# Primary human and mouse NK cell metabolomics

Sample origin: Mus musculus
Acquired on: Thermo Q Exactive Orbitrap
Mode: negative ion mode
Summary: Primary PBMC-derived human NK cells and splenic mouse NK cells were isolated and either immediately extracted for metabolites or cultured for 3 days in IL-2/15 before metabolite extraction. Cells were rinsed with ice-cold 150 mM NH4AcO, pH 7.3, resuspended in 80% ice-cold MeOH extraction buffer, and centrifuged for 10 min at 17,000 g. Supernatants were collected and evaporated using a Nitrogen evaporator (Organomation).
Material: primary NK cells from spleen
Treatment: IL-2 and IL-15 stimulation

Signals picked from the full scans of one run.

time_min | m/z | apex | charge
17.30 | 193.071 | 7.6e3 | -
17.30 | 101.087 | 6.2e3 | -
17.30 | 264.160 | 6.0e3 | -
17.30 | 257.176 | 5.8e3 | -
17.30 | 159.028 | 5.5e3 | -
17.34 | 91.077 | 1.7e4 | -
17.34 | 323.135 | 1.1e4 | -
17.34 | 241.072 | 1.1e4 | -
17.34 | 153.091 | 1.0e4 | -
17.34 | 301.129 | 9.4e3 | -
17.34 | 310.878 | 9.0e3 | -
17.34 | 185.029 | 6.3e3 | -
17.38 | 450.021 | 1.5e4 | -
17.38 | 99.044 | 1.5e4 | -
17.38 | 99.018 | 6.5e3 | -
17.38 | 196.097 | 6.2e3 | -
17.38 | 116.079 | 5.7e3 | -
17.42 | 146.965 | 1.4e4 | -
17.42 | 123.988 | 9.0e3 | -
17.46 | 134.972 | 1.2e4 | -
17.46 | 389.218 | 6.7e3 | -
17.50 | 156.942 | 1.3e4 | -
17.50 | 289.166 | 9.4e3 | -
17.50 | 205.053 | 7.7e3 | -
17.54 | 194.905 | 4.3e4 | -
17.54 | 74.993 | 3.6e4 | -
17.54 | 123.901 | 1.4e4 | -
17.54 | 101.057 | 1.3e4 | -
17.54 | 125.096 | 8.7e3 | -
17.54 | 229.071 | 7.6e3 | -
17.54 | 605.523 | 6.6e3 | -
17.54 | 162.076 | 6.0e3 | -
17.58 | 116.042 | 8.7e3 | -
17.62 | 143.034 | 3.6e4 | -
17.62 | 162.960 | 2.3e4 | -
17.62 | 574.523 | 1.1e4 | -
17.62 | 203.056 | 9.6e3 | -
17.62 | 211.083 | 9.2e3 | -
17.62 | 268.071 | 7.9e3 | -
17.62 | 136.039 | 4.6e3 | -
17.66 | 114.935 | 1.1e4 | -
17.66 | 287.114 | 1.1e4 | -
17.66 | 272.922 | 1.1e4 | -
17.66 | 92.021 | 1.0e4 | -
17.66 | 232.937 | 8.8e3 | -
17.66 | 185.111 | 8.3e3 | -
17.66 | 127.075 | 8.2e3 | -
17.66 | 260.122 | 6.7e3 | -
17.66 | 169.123 | 6.0e3 | -
17.66 | 114.951 | 5.0e3 | -
17.70 | 543.021 | 3.3e4 | 1
17.70 | 100.003 | 1.4e4 | -
17.70 | 254.103 | 7.9e3 | -
17.70 | 195.905 | 7.1e3 | -
17.74 | 164.954 | 9.7e3 | -
17.74 | 189.040 | 9.7e3 | -
17.74 | 184.984 | 9.4e3 | -
17.74 | 372.877 | 9.1e3 | -
17.74 | 193.071 | 7.8e3 | -
17.74 | 244.127 | 6.1e3 | -
17.74 | 257.239 | 6.0e3 | -
17.78 | 194.939 | 1.6e4 | -
17.78 | 246.930 | 1.2e4 | -
17.78 | 206.949 | 1.1e4 | -
17.82 | 154.946 | 4.2e4 | -
17.82 | 378.045 | 8.8e3 | -
17.82 | 264.161 | 8.3e3 | -
17.82 | 492.871 | 7.4e3 | -
17.85 | 481.020 | 2.7e4 | -
17.85 | 228.932 | 1.7e4 | -
17.85 | 167.053 | 1.3e4 | -
17.85 | 313.165 | 1.2e4 | -
17.85 | 163.039 | 6.9e3 | -
17.85 | 117.928 | 6.0e3 | -
17.85 | 303.181 | 5.7e3 | -
17.89 | 99.009 | 2.5e4 | -
17.89 | 684.049 | 1.4e4 | -
17.89 | 182.897 | 1.1e4 | -
17.89 | 323.135 | 1.0e4 | -
17.89 | 391.197 | 9.8e3 | -
17.89 | 318.164 | 8.6e3 | -
17.89 | 255.087 | 6.7e3 | -
17.89 | 513.023 | 6.4e3 | -
17.89 | 299.113 | 6.4e3 | -
17.89 | 250.940 | 6.4e3 | -
17.89 | 408.899 | 6.2e3 | -
17.93 | 139.006 | 3.8e4 | -
17.93 | 255.197 | 1.1e4 | -
17.93 | 167.023 | 1.0e4 | -
17.93 | 328.155 | 9.6e3 | -
17.93 | 92.042 | 8.3e3 | -
17.93 | 723.560 | 6.1e3 | -
17.97 | 74.993 | 4.2e4 | -
17.97 | 232.924 | 2.3e4 | -
17.97 | 99.032 | 1.3e4 | -
17.97 | 191.092 | 1.2e4 | -
17.97 | 431.228 | 8.7e3 | -
17.97 | 206.075 | 8.6e3 | -
17.97 | 192.059 | 8.5e3 | -
17.97 | 146.045 | 7.8e3 | -
17.97 | 185.029 | 5.1e3 | -
18.01 | 101.056 | 1.3e4 | -
18.01 | 89.060 | 8.9e3 | -
18.01 | 185.111 | 8.7e3 | -
18.01 | 155.946 | 5.7e3 | -
18.05 | 182.957 | 4.1e4 | -
18.05 | 715.047 | 1.1e4 | -
18.05 | 114.055 | 8.7e3 | -
18.05 | 181.086 | 8.6e3 | -
18.05 | 153.091 | 7.8e3 | -
18.05 | 514.801 | 5.6e3 | -
18.09 | 188.939 | 2.6e4 | -
18.09 | 382.206 | 9.5e3 | -
18.09 | 103.003 | 8.2e3 | -
18.09 | 253.144 | 7.9e3 | -
18.09 | 259.082 | 7.1e3 | -
18.09 | 244.119 | 6.8e3 | -
18.13 | 261.134 | 1.1e4 | -
18.13 | 88.003 | 9.8e3 | -
18.13 | 102.019 | 9.4e3 | -
18.13 | 184.097 | 8.6e3 | -
18.13 | 169.123 | 6.0e3 | -
18.17 | 141.003 | 4.1e4 | -
18.17 | 122.025 | 1.0e4 | -
18.17 | 498.827 | 9.1e3 | -
18.17 | 283.155 | 8.4e3 | -
18.17 | 476.845 | 6.2e3 | -
18.17 | 146.987 | 5.8e3 | -
18.21 | 331.140 | 9.7e3 | -
18.25 | 373.187 | 1.2e4 | -
18.25 | 312.993 | 9.0e3 | -
18.25 | 145.978 | 8.6e3 | -
18.29 | 173.957 | 2.5e4 | -
18.29 | 513.024 | 1.3e4 | -
18.29 | 276.932 | 8.0e3 | -
18.29 | 162.076 | 7.4e3 | -
18.29 | 271.192 | 6.6e3 | -
18.33 | 636.021 | 1.1e4 | -
18.33 | 313.931 | 9.5e3 | -
18.33 | 389.218 | 8.3e3 | -
18.33 | 193.071 | 8.0e3 | -
18.33 | 227.019 | 7.7e3 | -
18.33 | 145.122 | 6.7e3 | -
18.33 | 95.005 | 6.4e3 | -
18.33 | 136.039 | 5.7e3 | -
18.33 | 313.129 | 5.3e3 | -
18.37 | 101.063 | 1.4e4 | -
18.37 | 183.031 | 1.3e4 | -
18.37 | 125.060 | 1.2e4 | -
18.37 | 490.874 | 9.8e3 | -
18.37 | 247.155 | 7.5e3 | -
18.37 | 101.087 | 6.7e3 | -
18.37 | 299.114 | 6.6e3 | -
18.37 | 234.158 | 6.5e3 | -
18.37 | 133.013 | 6.1e3 | -
18.37 | 260.122 | 6.0e3 | -
18.40 | 100.003 | 1.4e4 | -
18.40 | 93.000 | 1.0e4 | -
18.40 | 153.055 | 7.1e3 | -
18.40 | 123.945 | 7.1e3 | -
18.40 | 723.561 | 7.1e3 | -
18.40 | 182.979 | 6.3e3 | -
18.40 | 114.951 | 6.1e3 | -
18.40 | 259.082 | 6.0e3 | -
18.40 | 252.944 | 5.9e3 | -
18.40 | 94.955 | 5.8e3 | -
18.45 | 184.952 | 1.4e4 | -
18.45 | 184.984 | 9.1e3 | -
18.45 | 206.949 | 8.7e3 | -
18.45 | 167.070 | 6.5e3 | -
18.45 | 224.092 | 6.5e3 | -
18.45 | 389.181 | 6.0e3 | -
18.45 | 239.092 | 5.8e3 | -
18.48 | 210.113 | 1.0e4 | -
18.48 | 305.161 | 9.1e3 | -
18.48 | 199.019 | 9.0e3 | -
18.48 | 158.090 | 6.5e3 | -
18.48 | 146.053 | 6.3e3 | -
18.52 | 182.955 | 4.4e4 | -
18.52 | 99.002 | 2.9e4 | -
18.52 | 293.161 | 1.2e4 | -
18.52 | 215.056 | 1.2e4 | -
18.52 | 92.021 | 9.1e3 | -
18.52 | 116.079 | 7.5e3 | -
18.56 | 359.208 | 1.1e4 | -
18.60 | 94.977 | 1.3e4 | -
18.60 | 117.928 | 4.6e3 | -
18.64 | 123.988 | 9.3e3 | -
18.64 | 287.150 | 7.5e3 | -
18.68 | 99.009 | 2.5e4 | -
18.68 | 247.082 | 1.0e4 | -
18.68 | 174.966 | 1.0e4 | -
18.68 | 104.042 | 7.9e3 | -
18.72 | 101.064 | 1.6e4 | -
18.72 | 100.003 | 1.4e4 | -
18.72 | 203.056 | 8.4e3 | -
18.72 | 269.139 | 7.1e3 | -
18.76 | 543.524 | 1.1e4 | -
18.76 | 255.197 | 1.0e4 | -
18.76 | 139.075 | 9.5e3 | -
